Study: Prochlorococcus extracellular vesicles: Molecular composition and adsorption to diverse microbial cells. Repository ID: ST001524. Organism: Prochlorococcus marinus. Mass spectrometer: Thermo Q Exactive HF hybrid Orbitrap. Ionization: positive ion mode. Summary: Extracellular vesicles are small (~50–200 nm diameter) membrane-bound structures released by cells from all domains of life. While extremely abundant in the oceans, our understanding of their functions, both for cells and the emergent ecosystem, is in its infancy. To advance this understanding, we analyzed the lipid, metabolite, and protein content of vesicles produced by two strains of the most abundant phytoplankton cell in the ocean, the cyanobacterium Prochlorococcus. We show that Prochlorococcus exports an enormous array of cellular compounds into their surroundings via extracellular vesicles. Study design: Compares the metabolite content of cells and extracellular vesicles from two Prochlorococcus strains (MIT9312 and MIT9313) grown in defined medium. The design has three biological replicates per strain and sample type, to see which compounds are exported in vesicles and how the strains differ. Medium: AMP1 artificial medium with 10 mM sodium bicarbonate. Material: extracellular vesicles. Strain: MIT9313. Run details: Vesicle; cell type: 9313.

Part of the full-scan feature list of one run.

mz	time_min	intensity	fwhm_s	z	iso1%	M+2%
121.975	8.06	6.6e4	41	-	-	-
266.007	8.06	4.1e4	9	-	-	-
317.196	8.08	2.6e5	24	-	-	-
80.948	8.08	1.7e5	47	-	-	-
212.024	8.08	4.3e4	40	-	-	-
85.051	8.08	3.9e4	13	-	-	-
85.040	8.10	2.1e5	89	-	-	-
163.030	8.10	5.0e4	33	-	-	-
96.922	8.10	4.8e4	15	-	-	-
138.092	8.10	4.5e4	50	-	-	-
276.196	8.11	1.4e5	479	-	-	-
177.965	8.11	1.0e5	16	-	-	-
294.032	8.11	6.4e4	25	-	-	-
179.962	8.11	6.1e4	17	-	-	-
329.997	8.11	5.2e4	22	-	-	-
102.075	8.11	4.2e4	27	-	-	-
161.033	8.13	1.2e5	36	-	-	-
203.043	8.13	7.0e4	32	-	-	-
331.094	8.13	4.5e4	20	-	-	-
225.025	8.14	4.9e4	20	-	-	-
237.140	8.14	4.1e4	16	-	-	-
115.059	8.16	4.8e4	22	-	-	-
250.144	8.16	4.5e4	64	-	-	-
328.000	8.18	6.4e4	27	-	-	-
115.050	8.18	5.0e4	135	-	-	-
214.943	8.18	4.9e4	45	-	-	-
208.116	8.19	1.5e5	20	-	-	-
217.894	8.19	6.7e4	40	-	-	-
215.897	8.19	6.1e4	37	-	-	-
294.020	8.19	4.4e4	18	-	-	-
183.088	8.19	4.2e4	15	-	-	-
260.965	8.19	4.1e4	30	-	-	-
354.036	8.21	4.6e4	33	-	-	-
93.022	8.21	4.2e4	25	-	-	-
131.090	8.21	4.1e4	30	-	-	-
160.108	8.24	1.5e5	11	-	-	-
191.089	8.24	1.2e5	21	-	-	-
142.948	8.24	5.7e4	76	-	-	-
313.065	8.25	4.1e4	8	-	-	-
191.104	8.27	5.7e4	73	-	-	-
